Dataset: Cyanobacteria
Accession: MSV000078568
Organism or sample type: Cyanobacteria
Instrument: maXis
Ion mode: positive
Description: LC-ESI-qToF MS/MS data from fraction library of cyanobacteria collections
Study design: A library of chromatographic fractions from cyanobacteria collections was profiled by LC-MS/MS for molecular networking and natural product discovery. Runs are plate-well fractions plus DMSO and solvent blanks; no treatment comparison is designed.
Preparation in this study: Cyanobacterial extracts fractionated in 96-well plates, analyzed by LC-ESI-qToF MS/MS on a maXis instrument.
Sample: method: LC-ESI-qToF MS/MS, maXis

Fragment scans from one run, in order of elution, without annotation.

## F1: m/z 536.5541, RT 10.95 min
m/z 102.127 (I 30), m/z 129.989 (I 62), m/z 173.080 (I 27), m/z 188.100 (I 32), m/z 196.119 (I 29), m/z 200.948 (I 34), m/z 223.103 (I 38), m/z 226.952 (I 54), m/z 238.255 (I 34), m/z 254.279 (I 34), m/z 256.265 (I 71), m/z 262.108 (I 28), m/z 264.925 (I 32), m/z 265.963 (I 47), m/z 270.316 (I 34), m/z 284.292 (I 100), m/z 285.176 (I 25), m/z 285.295 (I 34), m/z 312.157 (I 29), m/z 315.782 (I 36), m/z 329.250 (I 27), m/z 368.376 (I 28), m/z 399.942 (I 30), m/z 411.225 (I 28), m/z 422.829 (I 26), m/z 430.908 (I 32), m/z 441.288 (I 25), m/z 455.305 (I 40), m/z 466.559 (I 30), m/z 493.567 (I 29), m/z 520.564 (I 28), m/z 533.368 (I 31), m/z 533.831 (I 31), m/z 534.329 (I 28), m/z 534.570 (I 68)

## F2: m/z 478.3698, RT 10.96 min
m/z 107.013 (I 35), m/z 123.114 (I 28), m/z 134.088 (I 26), m/z 139.112 (I 22), m/z 213.014 (I 26), m/z 225.036 (I 21), m/z 226.951 (I 34), m/z 252.875 (I 25), m/z 275.169 (I 23), m/z 276.170 (I 22), m/z 276.881 (I 22), m/z 334.002 (I 21), m/z 370.198 (I 23), m/z 403.304 (I 21), m/z 406.195 (I 21), m/z 413.258 (I 22), m/z 423.914 (I 23), m/z 433.327 (I 37), m/z 434.204 (I 26), m/z 436.493 (I 33), m/z 441.293 (I 100), m/z 459.287 (I 30), m/z 461.414 (I 29), m/z 475.321 (I 26), m/z 475.765 (I 21), m/z 476.163 (I 17), m/z 476.296 (I 39), m/z 476.476 (I 40), m/z 476.794 (I 24)

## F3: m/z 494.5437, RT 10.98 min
m/z 158.967 (I 9), m/z 161.030 (I 9), m/z 184.899 (I 8), m/z 199.094 (I 9), m/z 226.951 (I 50), m/z 227.186 (I 12), m/z 232.135 (I 11), m/z 268.328 (I 9), m/z 270.305 (I 9), m/z 292.960 (I 9), m/z 293.962 (I 10), m/z 294.938 (I 8), m/z 328.114 (I 9), m/z 375.784 (I 8), m/z 411.190 (I 9), m/z 426.271 (I 12), m/z 455.315 (I 100), m/z 456.312 (I 25), m/z 457.322 (I 8), m/z 460.142 (I 9), m/z 463.286 (I 12), m/z 464.275 (I 8), m/z 491.298 (I 14), m/z 491.341 (I 7), m/z 491.762 (I 12), m/z 492.186 (I 10), m/z 492.303 (I 11), m/z 492.444 (I 9), m/z 492.486 (I 8), m/z 492.549 (I 5), m/z 492.781 (I 9)

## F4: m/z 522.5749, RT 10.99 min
m/z 109.102 (I 14), m/z 111.116 (I 11), m/z 122.096 (I 14), m/z 135.081 (I 13), m/z 183.017 (I 11), m/z 184.889 (I 24), m/z 196.111 (I 14), m/z 252.883 (I 14), m/z 264.877 (I 11), m/z 268.311 (I 13), m/z 270.315 (I 36), m/z 271.310 (I 21), m/z 285.863 (I 13), m/z 308.253 (I 12), m/z 310.904 (I 14), m/z 320.861 (I 20), m/z 336.159 (I 11), m/z 381.190 (I 13), m/z 402.942 (I 11), m/z 407.236 (I 12), m/z 423.166 (I 12), m/z 430.237 (I 15), m/z 441.791 (I 11), m/z 442.327 (I 11), m/z 455.313 (I 100), m/z 455.415 (I 14), m/z 478.501 (I 14), m/z 486.800 (I 16), m/z 503.309 (I 15), m/z 507.529 (I 12), m/z 520.234 (I 16), m/z 520.339 (I 31), m/z 520.584 (I 64)

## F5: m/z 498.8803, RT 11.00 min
m/z 90.982 (I 10), m/z 133.090 (I 9), m/z 158.963 (I 14), m/z 184.889 (I 14), m/z 207.952 (I 10), m/z 217.177 (I 8), m/z 226.953 (I 100), m/z 227.957 (I 17), m/z 241.270 (I 7), m/z 259.082 (I 8), m/z 265.149 (I 7), m/z 288.159 (I 7), m/z 294.973 (I 7), m/z 304.963 (I 8), m/z 328.212 (I 7), m/z 333.117 (I 7), m/z 342.149 (I 7), m/z 358.347 (I 8), m/z 359.195 (I 7), m/z 362.929 (I 23), m/z 391.163 (I 8), m/z 415.232 (I 7), m/z 421.407 (I 7), m/z 430.336 (I 8), m/z 430.917 (I 8), m/z 434.965 (I 8), m/z 441.218 (I 8), m/z 453.794 (I 7), m/z 455.318 (I 41), m/z 456.320 (I 14), m/z 463.791 (I 8), m/z 485.357 (I 10), m/z 495.573 (I 32), m/z 496.258 (I 14), m/z 497.240 (I 13), m/z 497.321 (I 13)

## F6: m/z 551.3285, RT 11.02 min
m/z 122.095 (I 56), m/z 135.000 (I 72), m/z 158.970 (I 95), m/z 175.076 (I 58), m/z 184.888 (I 70), m/z 188.100 (I 66), m/z 199.093 (I 64), m/z 226.970 (I 80), m/z 255.294 (I 53), m/z 260.124 (I 75), m/z 268.305 (I 73), m/z 284.303 (I 59), m/z 287.136 (I 59), m/z 288.152 (I 59), m/z 303.144 (I 59), m/z 307.247 (I 67), m/z 344.002 (I 67), m/z 351.186 (I 61), m/z 362.936 (I 59), m/z 383.212 (I 69), m/z 413.202 (I 59), m/z 415.251 (I 56), m/z 416.120 (I 64), m/z 464.517 (I 52), m/z 475.284 (I 78), m/z 478.718 (I 62), m/z 481.266 (I 100), m/z 482.261 (I 100), m/z 492.565 (I 59), m/z 506.264 (I 67), m/z 509.327 (I 58), m/z 540.829 (I 67), m/z 548.275 (I 67), m/z 548.575 (I 48), m/z 548.867 (I 80), m/z 549.338 (I 52)

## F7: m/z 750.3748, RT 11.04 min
m/z 693.343 (I 4), m/z 709.379 (I 100), m/z 710.383 (I 46), m/z 711.377 (I 53), m/z 712.381 (I 18), m/z 746.836 (I 5), m/z 747.848 (I 5)

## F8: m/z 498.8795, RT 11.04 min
m/z 90.976 (I 6), m/z 129.994 (I 5), m/z 158.962 (I 20), m/z 175.014 (I 6), m/z 191.059 (I 5), m/z 226.247 (I 6), m/z 226.951 (I 100), m/z 227.959 (I 7), m/z 228.959 (I 9), m/z 242.274 (I 6), m/z 252.873 (I 8), m/z 286.110 (I 6), m/z 292.972 (I 6), m/z 293.967 (I 5), m/z 294.932 (I 11), m/z 312.234 (I 5), m/z 318.863 (I 5), m/z 358.138 (I 8), m/z 362.924 (I 10), m/z 365.110 (I 5), m/z 392.982 (I 7), m/z 396.168 (I 5), m/z 399.857 (I 5), m/z 410.143 (I 5), m/z 413.176 (I 8), m/z 433.203 (I 6), m/z 453.317 (I 5), m/z 455.310 (I 20), m/z 456.310 (I 10), m/z 457.316 (I 5), m/z 457.347 (I 6), m/z 495.279 (I 5), m/z 495.569 (I 16), m/z 496.552 (I 5), m/z 497.256 (I 5), m/z 497.303 (I 10)

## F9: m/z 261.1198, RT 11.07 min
m/z 78.033 (I 65), m/z 173.103 (I 51), m/z 179.879 (I 46), m/z 188.135 (I 51), m/z 191.103 (I 51), m/z 256.314 (I 46), m/z 259.073 (I 70), m/z 259.120 (I 55), m/z 259.146 (I 67), m/z 259.285 (I 100)

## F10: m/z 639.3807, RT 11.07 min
m/z 109.100 (I 29), m/z 129.987 (I 40), m/z 158.963 (I 21), m/z 185.884 (I 19), m/z 200.956 (I 27), m/z 215.095 (I 21), m/z 226.948 (I 42), m/z 227.944 (I 20), m/z 233.109 (I 26), m/z 242.067 (I 20), m/z 265.964 (I 38), m/z 266.963 (I 21), m/z 272.175 (I 28), m/z 283.262 (I 28), m/z 284.262 (I 20), m/z 301.184 (I 44), m/z 311.295 (I 27), m/z 311.696 (I 19), m/z 329.907 (I 30), m/z 333.935 (I 24), m/z 336.925 (I 20), m/z 362.935 (I 23), m/z 363.347 (I 21), m/z 368.778 (I 23), m/z 371.178 (I 25), m/z 391.409 (I 20), m/z 435.955 (I 26), m/z 437.154 (I 20), m/z 463.078 (I 25), m/z 477.289 (I 20), m/z 511.263 (I 20), m/z 553.308 (I 24), m/z 569.310 (I 100), m/z 635.424 (I 19), m/z 637.342 (I 20), m/z 637.383 (I 19)

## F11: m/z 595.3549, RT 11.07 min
m/z 129.982 (I 37), m/z 155.069 (I 34), m/z 158.965 (I 91), m/z 170.975 (I 38), m/z 171.066 (I 37), m/z 200.099 (I 32), m/z 239.054 (I 35), m/z 256.969 (I 55), m/z 266.287 (I 41), m/z 268.259 (I 33), m/z 269.313 (I 32), m/z 294.927 (I 37), m/z 296.337 (I 36), m/z 320.867 (I 34), m/z 325.073 (I 48), m/z 331.166 (I 34), m/z 340.151 (I 42), m/z 352.899 (I 47), m/z 379.918 (I 46), m/z 387.043 (I 45), m/z 389.852 (I 37), m/z 403.232 (I 36), m/z 436.479 (I 37), m/z 449.482 (I 52), m/z 456.327 (I 39), m/z 456.854 (I 43), m/z 458.844 (I 39), m/z 484.355 (I 39), m/z 520.617 (I 34), m/z 524.820 (I 56), m/z 525.291 (I 100), m/z 526.284 (I 49), m/z 574.787 (I 33), m/z 593.305 (I 39), m/z 593.538 (I 46), m/z 593.596 (I 33)

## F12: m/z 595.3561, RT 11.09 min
m/z 105.070 (I 33), m/z 158.963 (I 35), m/z 184.888 (I 53), m/z 200.103 (I 37), m/z 226.953 (I 100), m/z 228.959 (I 43), m/z 230.929 (I 44), m/z 239.088 (I 31), m/z 252.874 (I 28), m/z 255.938 (I 29), m/z 257.137 (I 37), m/z 268.302 (I 39), m/z 282.311 (I 35), m/z 285.068 (I 30), m/z 294.941 (I 37), m/z 312.336 (I 32), m/z 321.884 (I 46), m/z 325.059 (I 30), m/z 347.796 (I 31), m/z 350.880 (I 35), m/z 362.923 (I 29), m/z 374.958 (I 33), m/z 388.852 (I 39), m/z 389.842 (I 28), m/z 455.324 (I 32), m/z 456.831 (I 36), m/z 461.850 (I 29), m/z 497.273 (I 52), m/z 508.581 (I 29), m/z 525.285 (I 92), m/z 530.244 (I 29), m/z 539.581 (I 32), m/z 575.284 (I 33), m/z 592.361 (I 31), m/z 592.429 (I 40), m/z 593.323 (I 54)

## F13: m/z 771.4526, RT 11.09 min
m/z 90.982 (I 16), m/z 136.863 (I 13), m/z 158.967 (I 29), m/z 158.987 (I 12), m/z 197.971 (I 13), m/z 209.035 (I 11), m/z 226.952 (I 100), m/z 228.959 (I 15), m/z 228.989 (I 13), m/z 243.947 (I 12), m/z 287.142 (I 13), m/z 301.178 (I 14), m/z 320.860 (I 12), m/z 359.866 (I 13), m/z 362.928 (I 27), m/z 364.898 (I 12), m/z 430.911 (I 32), m/z 432.915 (I 15), m/z 439.037 (I 15), m/z 444.349 (I 14), m/z 448.913 (I 11), m/z 478.848 (I 12), m/z 498.900 (I 38), m/z 499.908 (I 14), m/z 517.208 (I 12), m/z 563.860 (I 13), m/z 566.893 (I 20), m/z 567.875 (I 13), m/z 568.843 (I 12), m/z 569.043 (I 16), m/z 634.877 (I 22), m/z 640.830 (I 12), m/z 669.711 (I 13), m/z 702.863 (I 12), m/z 708.957 (I 11), m/z 769.438 (I 13)

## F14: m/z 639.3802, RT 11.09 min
m/z 158.966 (I 62), m/z 165.009 (I 49), m/z 171.061 (I 49), m/z 189.098 (I 65), m/z 199.104 (I 53), m/z 200.942 (I 62), m/z 219.128 (I 64), m/z 221.977 (I 59), m/z 226.949 (I 47), m/z 227.125 (I 100), m/z 229.106 (I 76), m/z 261.097 (I 51), m/z 265.967 (I 72), m/z 270.926 (I 73), m/z 279.032 (I 49), m/z 283.173 (I 55), m/z 283.263 (I 56), m/z 311.296 (I 77), m/z 320.860 (I 53), m/z 325.063 (I 47), m/z 336.932 (I 58), m/z 431.920 (I 47), m/z 437.143 (I 54), m/z 437.200 (I 55), m/z 469.926 (I 49), m/z 493.554 (I 46), m/z 507.146 (I 58), m/z 569.310 (I 99), m/z 573.381 (I 59), m/z 602.680 (I 64), m/z 620.681 (I 51), m/z 624.401 (I 50), m/z 635.295 (I 50), m/z 636.464 (I 74), m/z 637.421 (I 72), m/z 637.580 (I 63)

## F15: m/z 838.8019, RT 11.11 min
m/z 93.942 (I 6), m/z 158.963 (I 12), m/z 160.966 (I 6), m/z 197.973 (I 10), m/z 200.951 (I 7), m/z 226.951 (I 100), m/z 265.968 (I 8), m/z 292.891 (I 7), m/z 294.933 (I 12), m/z 362.870 (I 6), m/z 362.921 (I 24), m/z 366.919 (I 6), m/z 367.098 (I 6), m/z 389.864 (I 8), m/z 422.889 (I 7), m/z 426.997 (I 6), m/z 430.916 (I 17), m/z 469.936 (I 7), m/z 498.895 (I 14), m/z 521.008 (I 7), m/z 525.854 (I 6), m/z 564.839 (I 6), m/z 566.893 (I 48), m/z 567.888 (I 9), m/z 634.873 (I 14), m/z 673.872 (I 10), m/z 702.861 (I 33), m/z 703.869 (I 7), m/z 704.880 (I 6), m/z 766.807 (I 7), m/z 767.835 (I 7), m/z 770.316 (I 8), m/z 770.844 (I 9), m/z 771.497 (I 14), m/z 773.723 (I 7), m/z 775.102 (I 6)

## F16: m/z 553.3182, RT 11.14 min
m/z 129.986 (I 3), m/z 441.218 (I 5), m/z 497.278 (I 100), m/z 498.282 (I 29), m/z 499.285 (I 8), m/z 550.624 (I 10), m/z 551.353 (I 47), m/z 551.594 (I 4), m/z 551.627 (I 5)

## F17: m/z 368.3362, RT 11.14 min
m/z 161.186 (I 10), m/z 184.894 (I 21), m/z 188.988 (I 15), m/z 201.038 (I 11), m/z 281.146 (I 10), m/z 282.314 (I 85), m/z 283.318 (I 44), m/z 284.324 (I 25), m/z 290.097 (I 10), m/z 294.698 (I 12), m/z 301.129 (I 11), m/z 308.333 (I 29), m/z 312.324 (I 12), m/z 324.327 (I 13), m/z 326.341 (I 100), m/z 327.345 (I 34), m/z 328.224 (I 14), m/z 329.177 (I 13), m/z 336.198 (I 17), m/z 366.137 (I 10)

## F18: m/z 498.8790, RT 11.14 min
m/z 90.018 (I 8), m/z 129.987 (I 9), m/z 158.963 (I 22), m/z 200.097 (I 7), m/z 226.950 (I 100), m/z 227.950 (I 7), m/z 252.877 (I 6), m/z 265.959 (I 12), m/z 270.313 (I 7), m/z 276.110 (I 9), m/z 292.876 (I 7), m/z 294.941 (I 7), m/z 295.950 (I 7), m/z 315.205 (I 7), m/z 329.177 (I 7), m/z 333.116 (I 6), m/z 359.246 (I 6), m/z 362.924 (I 21), m/z 364.929 (I 6), m/z 388.846 (I 17), m/z 430.918 (I 7), m/z 431.272 (I 8), m/z 455.311 (I 23), m/z 456.773 (I 7), m/z 458.938 (I 7), m/z 459.350 (I 7), m/z 463.270 (I 7), m/z 463.789 (I 10), m/z 482.377 (I 7), m/z 493.938 (I 6), m/z 495.559 (I 28), m/z 496.360 (I 8), m/z 496.570 (I 16), m/z 497.256 (I 12), m/z 497.273 (I 7), m/z 497.307 (I 13)

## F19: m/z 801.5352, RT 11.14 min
m/z 158.968 (I 35), m/z 189.043 (I 20), m/z 199.059 (I 30), m/z 226.950 (I 100), m/z 227.005 (I 20), m/z 227.197 (I 28), m/z 228.958 (I 24), m/z 279.909 (I 20), m/z 284.802 (I 21), m/z 326.330 (I 23), m/z 351.152 (I 20), m/z 352.907 (I 26), m/z 362.928 (I 55), m/z 371.170 (I 25), m/z 388.854 (I 23), m/z 420.796 (I 22), m/z 430.915 (I 54), m/z 431.909 (I 24), m/z 462.996 (I 23), m/z 528.929 (I 24), m/z 540.874 (I 23), m/z 547.406 (I 25), m/z 566.885 (I 28), m/z 603.397 (I 23), m/z 634.866 (I 23), m/z 651.855 (I 21), m/z 653.253 (I 26), m/z 662.985 (I 22), m/z 664.882 (I 24), m/z 685.840 (I 24), m/z 693.624 (I 25), m/z 702.875 (I 21), m/z 707.531 (I 26), m/z 727.975 (I 23), m/z 797.508 (I 21), m/z 799.481 (I 50)

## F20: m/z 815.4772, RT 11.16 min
m/z 129.986 (I 24), m/z 135.002 (I 26), m/z 160.964 (I 26), m/z 164.130 (I 35), m/z 187.053 (I 29), m/z 226.952 (I 100), m/z 227.963 (I 25), m/z 239.091 (I 27), m/z 239.966 (I 27), m/z 247.210 (I 32), m/z 265.962 (I 26), m/z 270.985 (I 37), m/z 295.000 (I 30), m/z 299.188 (I 27), m/z 320.878 (I 29), m/z 362.847 (I 24), m/z 362.934 (I 26), m/z 381.278 (I 38), m/z 402.937 (I 34), m/z 423.308 (I 37), m/z 430.909 (I 24), m/z 432.915 (I 28), m/z 439.876 (I 25), m/z 443.934 (I 28), m/z 454.836 (I 28), m/z 469.946 (I 31), m/z 486.895 (I 26), m/z 515.889 (I 26), m/z 542.747 (I 24), m/z 549.790 (I 26), m/z 596.918 (I 24), m/z 610.912 (I 29), m/z 639.209 (I 25), m/z 661.399 (I 27), m/z 767.618 (I 31), m/z 795.454 (I 30)

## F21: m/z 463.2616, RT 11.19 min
m/z 115.085 (I 41), m/z 127.038 (I 47), m/z 127.149 (I 40), m/z 143.125 (I 44), m/z 144.079 (I 40), m/z 158.964 (I 77), m/z 212.828 (I 59), m/z 216.063 (I 32), m/z 226.954 (I 100), m/z 227.947 (I 39), m/z 247.201 (I 36), m/z 258.096 (I 33), m/z 271.146 (I 34), m/z 294.945 (I 34), m/z 359.157 (I 34), m/z 362.928 (I 53), m/z 373.723 (I 46), m/z 382.231 (I 36), m/z 393.203 (I 80), m/z 394.211 (I 41), m/z 395.232 (I 34), m/z 396.903 (I 34), m/z 419.313 (I 61), m/z 457.319 (I 43), m/z 460.300 (I 40), m/z 460.816 (I 38), m/z 461.167 (I 29), m/z 461.282 (I 32), m/z 461.372 (I 32)

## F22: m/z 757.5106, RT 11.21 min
m/z 158.966 (I 5), m/z 171.103 (I 4), m/z 184.890 (I 5), m/z 226.954 (I 15), m/z 244.978 (I 4), m/z 281.044 (I 4), m/z 303.102 (I 4), m/z 309.186 (I 4), m/z 311.065 (I 4), m/z 311.170 (I 5), m/z 327.346 (I 4), m/z 352.807 (I 6), m/z 430.898 (I 4), m/z 447.907 (I 6), m/z 468.897 (I 4), m/z 482.768 (I 4), m/z 490.181 (I 4), m/z 508.196 (I 5), m/z 566.881 (I 4), m/z 568.916 (I 4), m/z 611.159 (I 4), m/z 657.338 (I 4), m/z 673.313 (I 4), m/z 693.477 (I 4), m/z 696.356 (I 9), m/z 697.360 (I 8), m/z 698.342 (I 5), m/z 711.370 (I 7), m/z 712.384 (I 100), m/z 713.390 (I 40), m/z 714.391 (I 11), m/z 715.382 (I 10), m/z 753.399 (I 10), m/z 755.461 (I 15), m/z 755.593 (I 4), m/z 755.716 (I 4)

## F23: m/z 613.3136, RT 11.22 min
m/z 203.067 (I 37), m/z 221.089 (I 36), m/z 221.134 (I 42), m/z 226.956 (I 37), m/z 239.092 (I 56), m/z 267.010 (I 46), m/z 267.983 (I 36), m/z 271.071 (I 42), m/z 281.056 (I 63), m/z 282.056 (I 53), m/z 285.012 (I 54), m/z 307.236 (I 41), m/z 317.135 (I 46), m/z 325.067 (I 47), m/z 355.074 (I 60), m/z 356.076 (I 100), m/z 371.176 (I 41), m/z 402.997 (I 39), m/z 430.924 (I 49), m/z 441.322 (I 38), m/z 448.918 (I 37), m/z 449.167 (I 42), m/z 493.975 (I 37), m/z 509.781 (I 35), m/z 527.216 (I 37), m/z 536.372 (I 38), m/z 546.561 (I 48), m/z 557.433 (I 35), m/z 577.876 (I 39), m/z 588.880 (I 37), m/z 609.669 (I 61), m/z 610.186 (I 75), m/z 610.364 (I 46), m/z 610.406 (I 48), m/z 611.183 (I 61), m/z 611.410 (I 36)

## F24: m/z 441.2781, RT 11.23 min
m/z 129.987 (I 4), m/z 175.020 (I 4), m/z 188.997 (I 5), m/z 214.262 (I 4), m/z 236.977 (I 4), m/z 242.283 (I 8), m/z 246.107 (I 4), m/z 247.207 (I 4), m/z 301.189 (I 4), m/z 304.250 (I 4), m/z 315.154 (I 5), m/z 358.958 (I 6), m/z 359.176 (I 4), m/z 372.225 (I 3), m/z 373.261 (I 5), m/z 409.267 (I 4), m/z 436.664 (I 4), m/z 437.226 (I 4), m/z 438.233 (I 14), m/z 438.371 (I 4), m/z 438.503 (I 100), m/z 439.237 (I 8), m/z 439.331 (I 7), m/z 439.507 (I 39), m/z 439.760 (I 5)

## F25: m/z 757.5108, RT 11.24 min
m/z 122.096 (I 4), m/z 159.000 (I 4), m/z 226.954 (I 6), m/z 236.985 (I 5), m/z 284.821 (I 6), m/z 285.059 (I 4), m/z 289.173 (I 4), m/z 294.932 (I 4), m/z 301.190 (I 4), m/z 311.304 (I 4), m/z 321.278 (I 6), m/z 325.067 (I 5), m/z 331.070 (I 5), m/z 352.800 (I 4), m/z 359.214 (I 4), m/z 387.213 (I 5), m/z 430.912 (I 5), m/z 439.501 (I 4), m/z 473.394 (I 4), m/z 525.271 (I 5), m/z 537.913 (I 4), m/z 545.055 (I 5), m/z 633.497 (I 5), m/z 696.352 (I 12), m/z 697.362 (I 6), m/z 702.844 (I 4), m/z 711.384 (I 14), m/z 712.381 (I 100), m/z 713.389 (I 38), m/z 714.390 (I 10), m/z 715.446 (I 5), m/z 717.666 (I 5), m/z 719.865 (I 4), m/z 753.410 (I 6), m/z 753.515 (I 5), m/z 755.453 (I 13)

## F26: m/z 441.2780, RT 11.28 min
m/z 173.082 (I 3), m/z 214.256 (I 3), m/z 226.950 (I 5), m/z 243.288 (I 5), m/z 287.148 (I 3), m/z 371.157 (I 4), m/z 406.720 (I 5), m/z 438.236 (I 10), m/z 438.501 (I 100), m/z 439.243 (I 7), m/z 439.504 (I 44)

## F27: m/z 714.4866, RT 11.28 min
m/z 122.098 (I 29), m/z 158.964 (I 75), m/z 226.950 (I 100), m/z 242.925 (I 28), m/z 252.893 (I 32), m/z 265.964 (I 24), m/z 271.079 (I 27), m/z 294.937 (I 27), m/z 303.177 (I 23), m/z 306.991 (I 24), m/z 321.873 (I 25), m/z 362.929 (I 24), m/z 375.196 (I 35), m/z 378.236 (I 29), m/z 389.871 (I 25), m/z 397.231 (I 25), m/z 430.896 (I 29), m/z 437.145 (I 30), m/z 445.982 (I 29), m/z 446.894 (I 25), m/z 447.892 (I 29), m/z 451.129 (I 29), m/z 460.908 (I 24), m/z 473.925 (I 25), m/z 489.881 (I 24), m/z 492.903 (I 26), m/z 507.136 (I 25), m/z 511.263 (I 22), m/z 566.893 (I 24), m/z 580.115 (I 23), m/z 593.814 (I 24), m/z 597.423 (I 22), m/z 683.388 (I 22), m/z 710.457 (I 24), m/z 711.431 (I 83), m/z 712.425 (I 30)

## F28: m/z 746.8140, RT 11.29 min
m/z 693.351 (I 6), m/z 709.379 (I 100), m/z 710.382 (I 37), m/z 711.379 (I 13)

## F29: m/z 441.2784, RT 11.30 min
m/z 99.043 (I 5), m/z 129.985 (I 4), m/z 156.077 (I 6), m/z 174.891 (I 4), m/z 188.108 (I 5), m/z 199.099 (I 5), m/z 202.928 (I 4), m/z 227.954 (I 4), m/z 231.071 (I 5), m/z 231.093 (I 4), m/z 245.067 (I 4), m/z 257.137 (I 4), m/z 283.142 (I 4), m/z 315.157 (I 7), m/z 347.187 (I 3), m/z 348.163 (I 4), m/z 355.192 (I 5), m/z 371.157 (I 7), m/z 371.224 (I 7), m/z 372.825 (I 4), m/z 373.171 (I 5), m/z 397.112 (I 4), m/z 399.245 (I 7), m/z 400.256 (I 4), m/z 405.982 (I 4), m/z 406.219 (I 4), m/z 407.327 (I 4), m/z 407.815 (I 4), m/z 437.241 (I 6), m/z 438.243 (I 14), m/z 438.457 (I 4), m/z 438.502 (I 100), m/z 439.235 (I 7), m/z 439.351 (I 5), m/z 439.395 (I 4), m/z 439.504 (I 50)

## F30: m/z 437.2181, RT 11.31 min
m/z 165.009 (I 57), m/z 167.995 (I 67), m/z 184.888 (I 38), m/z 206.891 (I 68), m/z 210.115 (I 78), m/z 214.244 (I 50), m/z 226.960 (I 51), m/z 232.074 (I 57), m/z 242.282 (I 54), m/z 253.872 (I 46), m/z 278.785 (I 68), m/z 301.186 (I 75), m/z 320.859 (I 100), m/z 371.173 (I 56), m/z 371.217 (I 60), m/z 383.691 (I 51), m/z 393.310 (I 49), m/z 395.171 (I 67), m/z 397.969 (I 54), m/z 408.195 (I 64), m/z 419.226 (I 71), m/z 434.697 (I 53), m/z 434.971 (I 58), m/z 435.220 (I 75)
